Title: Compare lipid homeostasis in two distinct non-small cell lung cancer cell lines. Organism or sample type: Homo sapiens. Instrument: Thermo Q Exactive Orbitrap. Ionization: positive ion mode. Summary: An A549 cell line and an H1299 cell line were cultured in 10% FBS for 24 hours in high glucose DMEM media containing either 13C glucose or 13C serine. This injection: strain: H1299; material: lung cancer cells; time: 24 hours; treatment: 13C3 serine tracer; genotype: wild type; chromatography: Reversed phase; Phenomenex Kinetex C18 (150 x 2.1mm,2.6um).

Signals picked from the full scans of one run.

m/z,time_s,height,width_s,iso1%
1177.8302,808,6.6e5,8,-
607.5081,808,5.0e5,5,46
1630.9787,808,3.7e5,4,68
1340.8874,808,3.4e5,6,66
1502.1051,808,3.0e5,5,-
671.5962,808,2.6e5,3,-
1496.0499,808,4.4e5,3,95
1179.8368,808,4.2e5,8,-
661.9410,808,4.0e5,3,70
530.4775,808,2.4e5,6,-
1500.0955,808,1.6e5,3,-
1482.0909,809,1.1e6,5,98
670.4449,809,8.7e5,5,76
779.5420,809,5.5e5,5,-
947.8795,809,4.9e5,15,-
660.5998,809,4.1e5,3,-
1504.0703,809,3.9e5,3,94
1453.1414,809,3.8e5,5,-
1491.1131,809,2.9e5,3,115
579.5343,809,2.6e5,12,-
1481.1358,809,2.4e5,4,-
838.5536,809,2.2e5,6,-
843.5930,809,2.0e5,7,-
871.6160,809,8.6e5,10,56
658.2378,809,5.1e5,6,-
687.5639,809,4.6e5,4,53
790.5247,809,4.4e5,4,-
826.9838,809,3.3e5,7,100
1093.8895,809,3.2e5,15,-
1339.8821,809,3.2e5,7,-
757.0511,809,3.2e5,3,-
839.5549,809,2.6e5,4,-
1501.0997,809,2.5e5,5,-
508.2821,809,1.5e5,4,-
788.5569,810,9.4e5,5,61
1472.0495,810,6.7e5,4,78
660.6135,810,6.0e5,20,-
762.5424,810,6.0e5,5,65
740.5897,810,2.6e5,4,-
1500.1388,810,6.9e5,5,143
1178.8342,810,5.7e5,7,-
1478.1517,810,3.9e5,5,-
1480.0711,810,3.7e5,4,79
773.5277,810,3.3e5,5,-
1490.1064,810,2.6e5,4,-
589.5188,810,2.5e5,7,-
1458.0913,811,1.4e6,4,96
794.6250,811,9.3e5,5,59
876.8015,811,8.5e5,14,62
845.5796,811,5.0e5,5,-
765.6720,811,3.0e5,5,-
906.5982,811,2.9e5,5,58
904.8321,811,2.8e5,10,-
583.5081,811,1.1e6,5,42
814.5726,811,6.6e5,5,-
776.5201,811,2.2e5,10,-
705.5620,812,1.4e6,6,-
1468.9268,812,1.2e6,4,102
1448.0484,812,9.4e5,4,120
725.9603,812,8.2e5,5,-
1526.1532,812,6.2e5,6,-
1558.1182,812,3.4e5,6,-
738.5427,812,3.3e5,4,-
788.6594,812,3.3e5,4,-
669.3341,812,1.1e6,4,26
659.5971,812,7.9e5,13,-
1509.1099,812,5.2e5,7,-
550.2171,812,4.9e5,5,-
1620.1900,812,4.3e5,4,-
1491.9101,812,3.2e5,3,-
570.5721,813,7.2e5,4,-
593.5608,813,5.7e5,3,42
745.9570,813,3.9e5,5,100
771.5621,813,1.2e6,6,-
552.5619,813,1.1e6,5,-
726.4626,813,9.4e5,5,81
956.7393,813,4.4e5,8,-
1535.1238,814,7.0e5,7,-
1527.1566,814,6.5e5,7,-
1506.0866,814,5.3e5,4,63
514.2855,814,3.0e5,14,-
632.6336,814,2.8e5,5,-
1544.1593,814,1.5e6,10,98
1265.8460,814,1.1e6,6,79
1508.1042,814,6.6e5,5,-
812.6974,814,4.7e5,4,-
757.6221,814,4.1e5,9,-
1247.8352,814,3.7e5,5,-
746.5964,815,1.0e6,11,-
714.5870,815,5.2e5,3,69
796.5237,815,4.8e5,4,-
556.4932,815,4.5e5,7,-
818.6369,815,4.3e5,4,-
1162.3551,815,4.2e5,4,-
1594.1777,815,1.0e6,4,75
1552.1683,815,8.6e5,9,101
1533.1664,815,6.6e5,4,-
1534.1204,815,6.2e5,7,-
1487.1174,815,5.3e5,4,-
1148.3254,815,4.9e5,3,-
1160.3500,815,3.8e5,5,-
650.6447,815,3.7e5,6,-
1482.1300,816,1.0e6,5,-
783.0696,816,8.5e5,4,-
1504.1682,816,6.6e5,6,85
1536.1304,816,5.6e5,11,-
1559.1820,816,4.7e5,10,-
779.5578,816,9.1e5,6,128
765.7046,816,4.8e5,5,-
723.5531,817,7.5e5,6,-
521.4561,817,7.1e5,4,-
577.4981,817,4.4e5,7,-
1502.1059,817,4.0e5,5,-
765.6001,818,1.1e6,7,-
1152.3659,818,5.7e5,5,-
1558.1783,818,5.2e5,3,-
755.5179,818,5.0e5,6,-
740.5210,819,1.5e6,8,47
692.6020,819,9.9e5,6,-
1508.1593,819,5.7e5,4,74
799.5444,819,8.3e5,8,-
542.5415,819,7.6e5,5,-
1162.8579,819,7.1e5,7,-
781.5568,819,6.6e5,8,-
759.7172,819,6.1e5,6,-
847.6154,820,1.4e6,13,-
772.5229,820,1.1e6,6,58
849.6195,820,1.1e6,9,-
688.5268,820,1.0e6,6,-
541.5384,820,5.4e5,5,-
1578.1802,820,4.6e5,5,-
536.1652,820,3.8e5,14,-
800.6065,821,9.1e5,11,-
733.6225,821,4.9e5,4,-
1554.1835,821,1.2e6,5,86
1132.7719,821,8.6e5,4,65
1569.1641,821,7.2e5,5,-
844.6049,822,1.1e6,12,-
1537.1410,822,7.3e5,4,41
756.5542,822,6.5e5,11,-
947.8797,822,3.6e5,6,-
796.0762,822,3.6e5,3,-
1504.1315,822,1.4e6,5,111
1580.1994,822,1.3e6,5,92
845.6080,822,9.6e5,18,55
1563.2094,822,4.7e5,7,87
871.6169,822,3.9e5,2,-
797.5903,823,4.4e5,5,-
734.6246,823,2.8e5,4,-
791.6139,823,6.7e5,8,-
806.5694,823,4.4e5,11,-
1488.1001,824,5.2e5,5,-
706.5380,824,4.8e5,17,-
781.2746,824,2.6e5,3,-
638.6081,824,2.6e5,5,-
814.5344,824,7.1e5,4,-
734.5968,824,6.1e5,6,-
757.5568,824,5.8e5,6,-
824.5552,825,1.3e6,7,55
1595.1804,825,9.5e5,5,-
1580.1552,825,7.9e5,9,-
1552.1296,825,6.1e5,7,100
547.3991,825,4.9e5,5,-
714.5424,825,4.0e5,10,-
692.5216,825,3.0e5,10,-
582.5092,825,1.0e6,7,40
796.5663,825,9.9e5,3,-
1489.1045,825,5.2e5,4,95
651.5338,825,5.1e5,4,-
856.5816,826,7.1e5,7,81
743.4682,826,5.5e5,5,-
1620.1946,826,1.3e6,6,92
742.4669,826,6.9e5,4,-
547.4720,826,6.4e5,5,-
1584.1933,826,3.8e5,7,-
569.5135,826,3.0e5,4,-
604.5161,826,2.6e5,6,-
514.2858,826,2.4e5,7,-
791.5611,827,4.3e5,17,-
757.5934,827,4.2e5,12,-
1582.1657,827,4.1e5,10,-
551.5031,827,8.7e5,6,-
1560.1949,827,8.2e5,8,-
823.6033,827,4.3e5,7,-
540.5350,827,4.2e5,5,-
1514.1068,828,1.1e6,5,66
1624.2172,828,7.8e5,8,45
1528.1304,828,6.8e5,5,109
753.5509,828,6.5e5,4,-
911.6356,828,5.7e5,18,-
627.5157,828,4.2e5,6,-
1562.1059,828,3.9e5,7,-
512.1972,828,3.8e5,6,-
780.5549,828,3.5e5,4,-
1562.2020,828,3.4e5,14,-
819.5923,828,3.3e5,4,-
509.4562,828,3.3e5,3,-
781.5925,829,8.0e5,7,-
1581.1596,829,7.6e5,9,-
1512.1008,829,7.4e5,6,89
1578.1452,829,7.3e5,8,-
1576.1306,829,3.5e5,6,129
628.5151,829,2.9e5,7,-
728.6026,829,4.4e5,7,-
656.4294,829,2.7e5,7,-
676.5279,830,1.2e6,7,-
910.6327,830,1.1e6,8,-
1536.0991,830,9.3e5,6,151
1561.0952,830,5.3e5,4,-
822.6268,830,5.0e5,5,-
712.6080,830,4.6e5,7,-
818.5699,830,1.3e6,5,44
1504.1696,830,6.7e5,6,141
756.5910,830,6.0e5,13,-
1604.1600,830,5.4e5,5,86
947.8800,830,3.2e5,8,-
1529.1779,830,2.9e5,4,-
692.6011,830,2.2e5,6,-
1579.1484,831,8.2e5,9,-
1646.2107,831,7.8e5,5,82
670.9418,831,7.2e5,7,46
1561.1983,831,6.2e5,14,-
1488.1329,831,4.1e5,3,-
846.6119,831,3.6e5,6,-
656.5251,831,3.0e5,5,-
1337.8690,831,3.0e5,8,129
1611.2151,831,2.6e5,9,-
555.5342,831,2.3e5,6,-
1014.3037,831,2.3e5,3,-
603.5197,831,2.0e5,5,-
806.6060,831,9.0e5,11,42
660.4315,831,9.0e5,7,-
844.5850,831,7.7e5,5,82
677.5313,831,5.9e5,6,36
896.6680,831,4.5e5,4,-
1585.1989,831,4.5e5,4,-
1479.1582,831,3.5e5,3,-
753.6163,831,3.1e5,3,-
1560.0926,831,2.8e5,4,-
661.4349,832,6.6e5,6,54
945.7062,832,3.2e5,5,-
882.5980,832,2.8e5,5,-
553.5688,832,2.1e5,2,-
1339.8757,832,4.0e5,4,-
1507.1874,833,5.6e5,8,68
974.7414,833,3.1e5,5,-
518.4499,833,1.4e5,5,-
740.5550,833,1.0e6,11,43
577.5189,833,1.0e6,7,52
660.9338,833,6.5e5,7,-
779.5644,833,6.4e5,2,-
816.5874,833,4.2e5,5,-
559.5174,833,3.9e5,8,39
662.6160,833,3.7e5,4,-
1480.1678,833,3.5e5,5,-
1672.2267,833,3.4e5,8,78
1600.2151,833,2.8e5,9,-
1074.8956,833,2.3e5,5,-
924.9003,833,2.0e5,3,-
816.5513,834,5.9e5,7,66
1506.1817,834,7.7e5,7,-
591.5349,834,4.4e5,7,-
678.5438,834,3.3e5,5,-
819.5918,834,2.1e5,7,-
806.5693,835,5.3e5,7,-
653.5508,835,2.5e5,7,58
952.7082,835,2.4e5,6,-
707.5428,835,2.2e5,4,-
847.5980,835,1.6e5,5,-
1556.2000,835,5.2e5,4,77
1617.2506,835,2.2e5,5,-
1524.1792,835,2.1e5,5,-
593.5974,835,1.7e5,3,-
736.5802,836,1.2e6,6,-
970.7198,836,1.2e6,7,63
596.5659,836,7.9e5,6,50
754.5363,836,6.0e5,5,64
1532.1952,836,5.6e5,6,-
1649.2285,836,5.4e5,5,44
1494.1851,836,5.3e5,4,78
1565.2261,836,4.9e5,6,90
874.6334,836,3.9e5,13,-
870.6209,836,3.5e5,8,-
1610.2111,836,3.3e5,8,-
595.5294,836,3.3e5,6,-
1592.2450,836,3.3e5,3,-
818.5899,836,2.9e5,9,-
570.5092,836,2.6e5,3,-
592.5377,836,2.6e5,6,-
1440.1732,836,2.6e5,3,-
920.8522,836,2.3e5,13,-
531.4623,836,1.6e5,6,-
1550.1976,836,1.5e5,3,-
1222.3456,836,6.7e5,5,71
809.6244,836,4.5e5,7,-
1553.2270,836,4.5e5,4,95
842.5675,836,4.1e5,6,-
866.6440,836,4.1e5,3,-
1499.2165,836,3.5e5,4,87
1586.2102,836,3.2e5,8,98
1615.2425,836,3.1e5,4,-
535.4719,836,2.5e5,12,-
598.5402,836,1.6e5,3,-
558.5138,837,5.3e5,6,-
1481.1731,837,3.3e5,6,85
574.5341,837,2.5e5,4,-
657.2345,837,2.1e5,5,-
809.6534,837,6.9e5,8,34
1220.3461,837,6.1e5,5,94
1580.2022,837,3.5e5,8,63
1535.1817,837,3.3e5,4,-
1524.2210,837,2.8e5,4,-
1539.2092,837,2.4e5,4,-
1558.2570,837,2.4e5,4,-
1505.1709,837,2.1e5,6,-
580.4957,838,8.2e5,4,30
802.5752,838,5.7e5,7,-
1530.1847,838,3.7e5,10,126
1642.2621,838,3.3e5,4,-
1636.2272,838,2.8e5,4,107
1591.2400,838,2.7e5,5,-
1224.3448,838,2.6e5,5,-
1464.1748,838,2.5e5,6,-
1607.2198,838,2.2e5,4,118
1454.0952,838,1.6e5,3,-
828.6416,838,1.1e6,6,-
725.5296,838,1.0e6,7,-
793.5697,838,7.3e5,18,-
660.5409,838,3.7e5,13,-
1489.1371,838,2.1e5,6,-
1280.9600,838,1.8e5,3,-
561.5239,839,5.3e5,7,38
539.4968,839,4.4e5,4,-
1518.1843,839,2.9e5,6,92
651.5669,839,2.0e5,10,-
687.6283,839,4.9e5,4,57
803.5784,839,4.0e5,5,-
706.6173,839,3.2e5,4,-
872.7704,839,2.0e5,19,-
742.6191,840,7.1e5,9,47
1278.3535,840,5.3e5,12,-
1521.2057,840,2.7e5,6,-
565.5662,840,1.9e5,6,-
936.6487,841,5.4e5,6,74
797.6520,841,5.1e5,6,-
1276.3550,841,4.6e5,12,-
919.8492,841,3.0e5,15,-
1575.2473,841,1.7e5,5,-
705.5637,841,9.3e5,5,38
605.3152,841,6.0e5,4,42
705.6135,841,5.3e5,6,-
1490.1895,841,3.4e5,4,104
990.7460,841,2.1e5,5,75
899.6470,841,2.0e5,5,-
780.5520,842,3.2e5,4,63
804.5509,842,1.7e5,5,-
667.5895,842,1.6e5,3,-
1175.8148,842,9.7e5,6,85
1492.2047,842,8.7e5,4,59
572.4884,842,7.0e5,6,30
1277.3554,842,5.8e5,12,-
735.5744,842,5.5e5,16,-
1279.3536,842,5.2e5,7,-
629.5505,842,4.7e5,7,55
1546.2157,842,4.1e5,5,84
1197.7978,842,3.9e5,7,71
1533.2023,842,3.7e5,10,-
858.6674,842,2.6e5,7,-
1609.2355,842,2.1e5,7,-
1526.2347,842,2.0e5,5,-
748.9817,842,1.7e5,3,135
617.5502,842,1.6e5,5,-
1238.9892,842,1.5e5,4,-
704.5594,843,1.3e6,5,-
1108.7725,843,1.2e6,5,61
808.6208,843,6.2e5,13,-
958.7196,843,4.9e5,6,66
870.6009,843,4.1e5,6,49
1559.2187,843,3.7e5,6,67
954.7243,843,3.2e5,10,57
873.7744,843,1.9e5,4,-
703.5739,843,1.7e5,6,-
937.8619,843,1.7e5,5,-
588.4105,843,6.0e5,6,60
846.6391,843,4.4e5,5,57
696.6496,843,3.9e5,6,66
580.4084,843,3.0e5,5,-
956.8639,843,2.4e5,19,-
547.3993,843,2.4e5,6,-
805.5781,843,2.0e5,11,-
755.5780,844,1.2e6,3,52
607.3911,844,7.9e5,6,34
1342.9281,844,7.4e5,4,111
1280.3528,844,3.5e5,10,-
579.4051,844,2.7e5,7,-
1522.1615,844,2.6e5,3,-
686.5568,844,2.5e5,9,-
1130.7534,844,2.5e5,5,77
632.5247,844,2.3e5,14,-
784.5606,844,2.2e5,3,-
